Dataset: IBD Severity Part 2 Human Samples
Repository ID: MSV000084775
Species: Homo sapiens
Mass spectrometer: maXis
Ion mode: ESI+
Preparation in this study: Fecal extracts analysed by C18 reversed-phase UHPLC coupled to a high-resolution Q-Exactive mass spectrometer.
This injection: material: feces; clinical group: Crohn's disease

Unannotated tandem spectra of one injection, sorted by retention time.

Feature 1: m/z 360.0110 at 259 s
84.0865 8
121.0995 6
126.0901 18
136.0375 6
137.0583 11
176.1074 33
194.1178 14
234.1104 11
236.1267 100
237.1305 16

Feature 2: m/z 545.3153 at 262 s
271.1443 13
272.1509 44
297.1602 41
298.1680 100
299.1686 11
420.2279 34
421.2312 18
422.2434 70
423.2475 16
545.3083 25

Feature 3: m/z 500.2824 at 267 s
133.0973 10
148.0752 9
168.1014 8
180.0998 37
333.1365 7
345.1411 9
380.3300 100
381.3347 28
451.2338 8
500.2795 89

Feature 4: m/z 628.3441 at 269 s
168.1019 18
180.1012 33
273.1579 20
275.1760 29
291.1692 100
293.1835 60
325.1527 21
327.1284 36
329.1508 19
466.2303 20

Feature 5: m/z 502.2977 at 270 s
86.0944 4
180.1004 12
345.1422 13
346.1526 4
380.3333 4
382.3458 100
383.3478 31
384.3535 5
500.2818 10
502.2957 47

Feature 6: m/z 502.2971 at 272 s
168.1006 10
180.1013 16
181.1056 7
210.0725 7
345.1435 35
377.1479 12
382.3481 100
383.3493 25
467.1994 11
502.2952 32

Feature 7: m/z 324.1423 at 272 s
124.0724 10
180.1000 100
181.1026 5
220.0252 10
222.0454 7
238.0364 37
240.0563 13
256.0477 29
258.0638 7
259.0342 5

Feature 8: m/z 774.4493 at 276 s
157.0835 5
180.0995 7
357.1772 26
358.1873 8
482.2664 25
483.2691 5
649.3563 44
650.3589 18
651.3560 5
774.4461 100

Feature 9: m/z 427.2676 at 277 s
95.0820 5
107.0473 8
126.0902 6
145.1002 9
168.1002 8
180.1034 14
198.0881 7
305.1482 5
351.1867 6
427.2656 100

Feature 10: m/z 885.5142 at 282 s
466.2181 8
468.2528 11
593.3318 13
758.4068 9
760.4225 16
881.4775 9
882.4836 8
882.5134 9
883.4995 66
885.5175 100

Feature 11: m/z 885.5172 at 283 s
343.1743 7
593.3433 10
661.3817 7
758.4074 6
760.4370 9
761.4382 6
881.4860 7
882.4748 10
883.5006 41
885.5121 100

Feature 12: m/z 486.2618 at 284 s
180.1001 18
182.0809 15
329.1483 22
345.1447 28
346.1494 51
359.1586 14
361.1749 100
362.1747 13
426.2357 14
486.2607 73

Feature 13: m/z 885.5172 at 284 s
343.1606 4
468.2520 11
591.3299 5
593.3283 17
594.3226 6
760.4241 9
761.4309 10
882.4811 7
883.4983 26
885.5084 100

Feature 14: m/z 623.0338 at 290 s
393.9690 19
413.9769 8
415.9745 11
455.9872 14
475.9943 12
477.9892 23
540.0052 81
541.0105 12
558.0161 25
623.0327 100

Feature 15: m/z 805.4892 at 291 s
180.1012 58
209.1279 18
293.1799 5
305.1839 46
306.1866 10
388.2252 12
501.3070 26
502.3140 11
513.3073 100
514.3070 30

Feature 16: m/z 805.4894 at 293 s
180.1007 52
181.1030 8
209.1264 36
293.1859 8
305.1855 41
501.3049 32
502.3097 9
513.3055 100
514.3096 41
515.3160 9

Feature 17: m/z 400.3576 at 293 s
96.0831 3
98.0958 3
108.0794 3
148.1104 3
168.0998 8
180.1009 15
181.1029 4
343.2018 7
398.3420 7
400.3565 100

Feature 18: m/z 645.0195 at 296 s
180.1031 78
181.1055 39
303.1712 100
304.1705 30
305.1857 56
315.1131 34
433.1984 98
434.2667 46
523.1518 29
627.3500 30

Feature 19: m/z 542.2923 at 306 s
102.0930 5
162.1117 100
163.1149 11
277.2107 3
325.1512 4
339.1742 8
381.1922 4
382.1879 3
483.2195 10
484.2181 5

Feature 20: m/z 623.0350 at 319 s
393.9707 14
413.9753 9
415.9723 8
455.9882 8
475.9943 9
477.9902 24
540.0052 73
541.0092 8
558.0202 24
623.0320 100

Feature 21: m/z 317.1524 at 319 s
124.0741 10
180.1005 100
181.1025 10
204.0345 5
206.0471 18
222.0425 9
224.0579 11
240.0513 13
241.0540 6
242.0675 13

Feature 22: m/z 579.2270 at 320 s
180.1021 9
367.3829 6
405.2116 5
452.1781 5
455.7003 5
562.3132 7
577.3427 12
579.2276 100

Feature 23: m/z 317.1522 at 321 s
124.0721 6
180.1008 100
181.1054 9
204.0314 16
206.0477 12
222.0410 9
224.0580 17
240.0521 9
242.0666 13
303.1719 5

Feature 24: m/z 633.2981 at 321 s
329.1141 41
347.1307 50
349.1469 23
365.1387 81
367.1515 46
454.2005 32
455.2076 21
508.2117 56
510.2199 26
633.2946 100

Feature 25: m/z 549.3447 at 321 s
134.0943 9
180.1008 100
181.1056 10
255.1468 24
257.1635 19
258.1685 13
351.0198 5
417.2936 5
465.2418 5
547.3665 6

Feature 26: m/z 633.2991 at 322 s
329.1162 49
331.1302 23
347.1249 81
349.1456 59
365.1380 100
367.1527 51
454.2003 45
508.2108 51
510.2275 33
633.2969 92

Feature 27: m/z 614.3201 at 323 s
180.1004 100
202.0826 22
303.1685 18
305.1855 25
313.1517 50
314.1540 9
315.1680 83
325.1511 26
327.1664 37
510.2222 16

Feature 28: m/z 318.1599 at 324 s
126.0897 3
180.1007 100
181.1037 9
206.0480 25
207.0511 5
224.0579 25
242.0686 20

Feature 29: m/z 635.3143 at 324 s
180.1010 41
331.1307 51
349.1428 98
367.1534 100
368.1545 26
385.1436 24
456.2157 49
510.2277 74
511.2292 22
635.3093 40

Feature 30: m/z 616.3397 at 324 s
180.1006 47
181.1035 5
202.0828 20
305.1844 10
313.1505 6
315.1667 100
316.1694 11
327.1670 50
328.1723 8
510.2268 11

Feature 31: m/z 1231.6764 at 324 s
617.3362 3
619.3458 14
620.3521 2
633.2985 2
635.3136 14
636.3162 3
641.3258 13
642.3394 3
1229.6560 13
1231.6686 100

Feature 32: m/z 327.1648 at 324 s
87.0249 5
138.0928 6
180.0999 100
181.1049 14
206.0499 24
224.0575 28
225.0557 6
242.0686 25
315.1562 7
317.1183 6

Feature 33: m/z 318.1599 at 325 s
138.0901 5
180.1009 100
181.1037 11
206.0480 32
207.0498 3
224.0579 27
225.0637 4
242.0693 22

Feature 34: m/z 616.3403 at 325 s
180.1009 55
181.1031 4
202.0834 18
305.1856 14
306.1879 4
315.1671 100
316.1710 15
327.1674 53
328.1693 7
510.2278 9

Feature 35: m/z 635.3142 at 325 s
180.1011 28
331.1318 47
349.1439 78
367.1542 100
368.1582 24
456.2163 48
457.2224 14
510.2254 58
511.2331 23
635.3116 43

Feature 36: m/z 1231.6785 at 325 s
305.1856 2
619.3463 13
620.3519 3
635.3168 9
636.3049 4
639.3113 2
641.3319 15
642.3318 4
1229.6500 7
1231.6696 100

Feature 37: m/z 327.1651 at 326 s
81.0680 12
86.0944 10
180.1010 100
181.1080 7
206.0211 7
206.0484 24
224.0559 13
226.1413 7
228.0504 6
242.0691 13

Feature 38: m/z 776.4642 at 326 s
180.1003 67
181.1057 7
305.1856 16
359.1990 9
484.2801 100
485.2863 19
486.2794 5
679.2773 3

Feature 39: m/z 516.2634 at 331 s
429.2308 26
431.2448 15
447.2427 24
448.2433 11
449.2628 13
465.2514 100
466.2523 18
467.2605 11
493.2416 5
513.3121 7

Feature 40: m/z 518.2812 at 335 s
395.2251 21
413.2365 85
414.2376 25
431.2477 100
432.2495 38
433.2528 6
449.2555 58
450.2593 17
467.2665 12
495.2632 6

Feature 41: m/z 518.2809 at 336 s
395.2304 20
396.2314 5
413.2357 78
414.2404 14
431.2465 100
432.2502 28
449.2583 76
450.2604 13
467.2694 33
468.2676 5

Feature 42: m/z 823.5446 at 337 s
357.2759 15
399.3272 11
431.2457 16
437.2599 11
449.2595 14
467.2683 7
805.5326 22
806.5378 10
821.5480 7
823.5403 100

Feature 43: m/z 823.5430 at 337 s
180.1010 4
357.2794 6
413.2352 8
431.2478 6
437.2664 10
449.2653 8
805.5262 12
806.5270 11
821.5213 12
823.5370 100

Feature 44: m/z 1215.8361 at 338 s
435.2489 8
819.5204 12
821.5327 33
822.5266 16
823.5386 100
824.5437 52
825.5387 26
826.5637 6
1213.8203 6
1215.8348 24

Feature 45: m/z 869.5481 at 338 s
357.2757 5
437.2716 12
473.2371 12
473.3091 5
475.2537 9
821.5211 17
822.5146 7
823.5416 100
824.5477 49
825.5485 24

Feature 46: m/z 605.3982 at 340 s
309.2581 9
355.2630 20
373.2737 24
391.2846 10
401.2507 34
401.7544 13
410.2564 100
410.7598 46
411.2610 20
605.3948 91

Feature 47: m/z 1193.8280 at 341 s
413.2661 85
414.2672 21
803.5441 100
804.5479 47
805.5479 15

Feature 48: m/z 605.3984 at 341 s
309.2528 12
355.2621 29
373.2744 31
392.2482 13
401.2530 45
401.7523 26
410.2570 100
410.7599 53
411.2572 15
605.3961 78

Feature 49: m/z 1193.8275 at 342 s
413.2649 100
414.2712 27
415.2708 8
575.2523 12
803.5417 85
804.5443 71
805.5422 19
806.5465 5
808.8458 6
1190.4406 5

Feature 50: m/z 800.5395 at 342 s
391.2832 7
411.2494 29
412.2525 7
413.2663 100
414.2675 21
415.2743 3
431.2802 4

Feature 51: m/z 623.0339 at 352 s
331.9536 6
393.9741 10
415.9736 10
455.9862 10
475.9951 11
477.9911 23
540.0060 73
541.0104 9
558.0175 26
623.0317 100

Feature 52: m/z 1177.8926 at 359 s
357.2783 66
358.2816 17
375.2891 35
376.2921 8
393.2997 7
767.5833 10
768.5867 5
785.5939 100
786.5978 52
787.6002 15

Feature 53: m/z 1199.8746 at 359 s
415.2817 63
416.2854 16
433.2919 9
807.5759 100
808.5788 51
809.5829 14

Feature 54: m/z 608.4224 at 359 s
339.2693 5
357.2781 100
358.2814 28
403.2685 7
412.2724 8
421.2748 5
431.2460 4
449.2562 7
599.4118 5
608.4208 15

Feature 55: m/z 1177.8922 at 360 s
357.2790 69
358.2819 17
375.2893 35
376.2930 9
393.3007 7
767.5830 10
768.5858 5
785.5939 100
786.5978 50
787.6016 14

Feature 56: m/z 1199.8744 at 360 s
413.2659 23
414.2691 7
415.2817 79
416.2853 19
433.2920 12
805.5596 6
806.5632 4
807.5753 100
808.5786 52
809.5833 14

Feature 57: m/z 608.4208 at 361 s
357.2778 100
358.2815 25
402.2590 8
410.2577 14
410.7554 9
411.2633 19
411.7652 8
412.2719 10
447.2409 6
608.4188 10

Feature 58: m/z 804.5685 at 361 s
413.2660 98
414.2690 23
415.2809 100
416.2838 18
433.2918 16
607.4111 11
607.9137 7
608.4194 23
608.9206 19
609.4221 8

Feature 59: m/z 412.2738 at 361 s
135.1151 7
147.1153 5
247.1680 6
275.1992 5
337.2517 8
355.2626 19
356.2647 5
357.2774 100
358.2816 27
373.2747 6

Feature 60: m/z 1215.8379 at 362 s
821.5231 43
822.5238 22
823.5417 100
824.5417 44
825.5449 14
827.5424 9
828.5370 5
829.5546 10

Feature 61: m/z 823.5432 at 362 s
357.2752 20
429.2358 17
431.2500 16
435.2486 18
447.2417 28
449.2569 17
627.3920 16
627.8994 15
821.5250 54
823.5386 100

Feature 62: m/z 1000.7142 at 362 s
606.4072 10
607.3472 5
607.4103 64
607.9084 42
608.4184 100
608.9210 57
609.4226 23
804.5627 7
806.0797 5
821.5338 8

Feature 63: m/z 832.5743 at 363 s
299.2565 47
300.2585 7
357.2880 6
358.2827 8
401.3394 5
422.2640 14
423.2655 7
437.2621 10
440.2770 100
441.2774 17

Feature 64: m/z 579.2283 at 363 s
163.1576 6
217.1695 5
224.2377 5
357.2718 9
529.1846 5
553.2165 5
561.2091 21
562.2156 11
577.3599 6
579.2272 100

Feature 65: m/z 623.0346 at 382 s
331.9543 8
393.9684 17
413.9769 10
415.9750 11
455.9872 11
475.9895 13
477.9888 22
540.0057 84
558.0203 30
623.0317 100

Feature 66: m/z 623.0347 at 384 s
393.9713 15
413.9744 11
415.9708 11
455.9871 12
475.9950 17
477.9875 35
540.0062 89
541.0090 10
558.0170 28
623.0319 100

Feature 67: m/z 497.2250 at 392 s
104.1046 11
184.0722 34
336.1349 17
378.1845 100
379.1890 25
380.2048 14
404.1671 35
406.1729 9
495.3421 18
497.2200 35

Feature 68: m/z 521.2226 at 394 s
123.0398 6
135.1140 3
184.0749 5
342.1194 3
384.1733 3
386.1154 3
428.1623 11
446.1662 3
519.1970 5
521.2217 100

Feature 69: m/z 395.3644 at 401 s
327.1779 5
379.3095 13
395.3633 100

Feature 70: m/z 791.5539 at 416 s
359.2934 16
415.2508 35
416.2553 10
433.2638 48
434.2678 20
451.2732 97
452.2777 29
453.2769 6
455.3129 6
791.5497 100

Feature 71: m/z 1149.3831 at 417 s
399.2870 100
400.2904 25
587.4338 18
587.9380 13
772.5770 66
773.0747 54
773.5808 39
774.0817 14
775.5850 59
776.5865 23

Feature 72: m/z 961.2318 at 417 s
359.2930 81
399.2869 100
587.4349 45
587.9355 36
736.5566 35
763.5700 26
764.0724 25
772.5753 69
773.0751 63
773.5785 36

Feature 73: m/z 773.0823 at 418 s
359.2949 16
360.2954 5
399.2861 100
400.2912 19
736.5485 3
755.5291 7

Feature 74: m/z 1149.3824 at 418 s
399.2872 100
400.2904 24
772.5838 26
773.0793 19
773.5732 12
774.0825 7
774.5800 6
775.5860 53
776.5886 21
777.5865 6

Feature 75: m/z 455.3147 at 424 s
133.1032 9
255.2178 7
397.2613 8
413.2357 34
414.2403 10
431.2411 44
432.2498 11
449.2581 100
450.2574 18
455.3139 89

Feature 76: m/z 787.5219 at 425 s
353.2661 9
397.2154 5
413.2339 24
414.2377 9
431.2469 40
432.2477 11
449.2548 65
450.2560 18
601.3696 5
787.5204 100

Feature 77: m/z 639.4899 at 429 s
321.2097 14
339.2197 70
340.2233 15
357.2310 100
358.2324 17
375.2411 48
376.2447 11
639.4861 19

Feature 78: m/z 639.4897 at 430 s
321.2099 13
339.2199 67
340.2225 11
357.2312 100
358.2343 19
375.2401 37
376.2451 10
639.4850 20

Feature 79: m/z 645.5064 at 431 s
177.1107 3
343.2063 5
345.2387 100
346.2406 28
346.2680 19
347.2338 4
347.2687 3
357.2376 7
361.2227 5
375.2319 3

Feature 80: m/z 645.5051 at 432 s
183.1159 6
340.2183 8
345.2390 100
346.2394 32
346.2742 11
347.2477 7
357.2273 6
361.2309 6
379.2368 6
559.3342 6

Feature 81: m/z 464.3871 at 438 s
165.0922 21
191.1056 5
268.2045 6
282.2246 5
312.2265 11
313.2365 5
326.2425 12
380.2940 20
381.3039 13
464.3896 100

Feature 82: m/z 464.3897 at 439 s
165.0899 28
166.0936 5
298.2142 5
312.2325 7
326.2433 8
327.2541 6
353.2675 8
380.2967 27
381.2950 11
464.3879 100

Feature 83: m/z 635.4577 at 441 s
321.2437 4
337.2053 67
338.2053 15
343.2268 4
355.2154 100
356.2169 23
357.2224 3
373.2268 92
374.2273 15
635.4534 35

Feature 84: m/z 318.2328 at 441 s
97.0992 46
123.1150 32
141.1268 100
172.9557 22
253.2510 33

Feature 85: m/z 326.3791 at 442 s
94.0704 3
184.2030 6
186.2207 80
187.2226 6
326.3789 100

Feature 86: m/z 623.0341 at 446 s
393.9691 16
413.9797 9
415.9753 8
455.9917 10
475.9935 18
477.9876 34
540.0079 78
541.0087 8
558.0184 24
623.0325 100

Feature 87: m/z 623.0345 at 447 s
393.9697 18
413.9769 9
415.9725 12
455.9860 16
475.9926 24
477.9890 33
540.0071 87
541.0111 10
558.0121 25
623.0322 100

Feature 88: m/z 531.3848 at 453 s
194.9340 8
212.9406 4
274.1420 5
311.1864 5
443.2502 6
461.2396 6
531.3871 100

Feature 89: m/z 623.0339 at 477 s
393.9695 11
413.9755 8
415.9728 9
455.9921 10
475.9932 11
477.9911 31
540.0073 93
541.0123 11
558.0165 28
623.0301 100

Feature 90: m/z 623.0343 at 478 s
393.9706 15
413.9780 10
415.9789 10
455.9886 14
475.9933 18
477.9894 30
540.0063 75
541.0109 10
558.0182 23
623.0308 100

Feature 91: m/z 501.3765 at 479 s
333.1994 4
501.3766 100

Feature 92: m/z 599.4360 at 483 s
319.1955 45
320.2009 8
337.2043 100
338.2086 13
355.2147 17

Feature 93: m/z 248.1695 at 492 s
83.0593 8
124.0855 100
125.0923 7
148.0857 10
165.1114 10
189.1134 6
203.1369 7
206.1382 5
221.1485 10

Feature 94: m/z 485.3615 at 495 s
184.8850 1
450.5000 2
485.3608 100

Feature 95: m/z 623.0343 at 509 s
393.9713 18
413.9786 11
415.9709 20
455.9890 13
475.9914 15
477.9910 29
540.0065 97
541.0081 7
558.0187 25
623.0327 100

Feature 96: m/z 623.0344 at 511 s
393.9687 12
413.9774 9
415.9723 10
455.9875 14
475.9957 13
477.9895 28
540.0076 95
541.0071 11
558.0150 28
623.0320 100

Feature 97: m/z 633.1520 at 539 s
223.0590 5
269.0017 3
287.0149 2
301.0635 2
355.0690 3
356.0623 4
357.0602 5
373.0952 4
630.7869 3
633.1510 100

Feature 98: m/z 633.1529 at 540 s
223.0605 2
299.0652 2
300.0550 2
301.0548 2
355.0698 3
356.0742 3
357.0671 7
373.0967 2
598.9081 2
633.1489 100

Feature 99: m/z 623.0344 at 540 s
393.9694 12
413.9755 12
415.9739 9
455.9892 13
475.9911 17
477.9913 31
540.0073 86
541.0090 15
558.0139 22
623.0313 100

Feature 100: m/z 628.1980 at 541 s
223.0618 46
225.0451 17
266.9966 16
281.0522 20
285.0105 30
299.0633 23
355.0689 100
356.0681 39
359.0293 22
371.1044 28

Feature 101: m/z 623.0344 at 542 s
393.9706 18
413.9751 12
415.9727 11
455.9856 12
475.9953 14
477.9892 22
540.0043 75
541.0098 9
558.0164 24
623.0308 100

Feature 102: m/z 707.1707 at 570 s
216.9229 2
299.0628 2
346.7989 3
355.0648 6
356.0676 3
357.0708 5
358.0738 2
361.0260 3
373.0861 2
707.1673 100

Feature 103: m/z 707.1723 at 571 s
299.0585 2
300.0620 2
301.0608 3
355.0686 3
356.0713 2
357.0670 6
359.0273 2
361.0216 2
372.0982 2
707.1683 100

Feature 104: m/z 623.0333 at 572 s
393.9691 11
413.9754 9
415.9694 9
455.9869 10
475.9917 15
477.9894 29
540.0054 85
541.0086 7
558.0156 27
623.0314 100

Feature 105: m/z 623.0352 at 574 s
331.9559 9
393.9682 10
413.9785 8
455.9897 7
475.9950 9
477.9901 23
540.0063 73
541.0103 8
558.0168 22
623.0312 100

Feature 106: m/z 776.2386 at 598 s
223.0614 19
281.0494 18
297.0808 21
299.0598 27
355.0688 100
356.0678 36
359.0261 22
360.0313 18
371.1022 54
372.1016 21

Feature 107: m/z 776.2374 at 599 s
223.0631 42
281.0494 21
299.0633 34
355.0699 100
356.0700 28
357.0622 19
359.0244 31
371.1008 42
372.1035 17
429.0844 27

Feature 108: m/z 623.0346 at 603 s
331.9512 8
393.9685 13
413.9735 9
455.9868 14
475.9918 14
477.9902 28
540.0059 88
541.0045 10
558.0181 26
623.0320 100

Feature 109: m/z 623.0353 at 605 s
393.9715 17
413.9750 12
415.9685 9
455.9878 18
475.9919 14
477.9914 31
540.0061 96
541.0125 12
558.0172 30
623.0317 100

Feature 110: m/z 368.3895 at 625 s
71.0490 4
81.0674 4
88.0752 11
102.0936 5
107.0847 8
123.0385 4
179.0644 4
221.1115 5
237.1085 4
368.3892 100

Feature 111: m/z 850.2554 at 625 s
223.0628 26
299.0622 18
355.0698 100
356.0697 38
357.0663 18
359.0270 25
371.1007 67
372.0993 24
429.0894 28
445.1205 21

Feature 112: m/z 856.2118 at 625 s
299.0640 56
355.0708 67
356.0686 33
357.0671 48
359.0308 31
371.1012 37
372.1053 36
373.0990 47
431.0912 41
856.2079 100

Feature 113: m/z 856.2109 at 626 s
223.0648 26
355.0690 40
356.0689 50
357.0656 62
358.0678 39
371.1017 19
372.1029 27
373.1020 34
431.0880 20
856.2120 100

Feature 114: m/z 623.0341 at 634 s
289.9416 8
393.9682 11
413.9772 11
415.9731 10
455.9903 12
475.9911 12
477.9886 28
540.0053 93
558.0165 23
623.0308 100

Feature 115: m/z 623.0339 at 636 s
331.9513 11
393.9703 19
415.9724 12
455.9894 12
475.9933 15
477.9874 36
540.0072 100
541.0032 12
558.0164 28
623.0339 98

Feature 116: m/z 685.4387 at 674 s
685.4363 100

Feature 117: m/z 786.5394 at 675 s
122.0943 60
124.0860 100
551.3201 19
607.3918 51
608.3960 15
663.4566 35
664.4551 16
783.5399 17
783.8753 11
784.2149 12

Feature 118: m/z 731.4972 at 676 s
685.4327 5
686.4414 64
687.4431 100
688.4464 22
689.4456 4
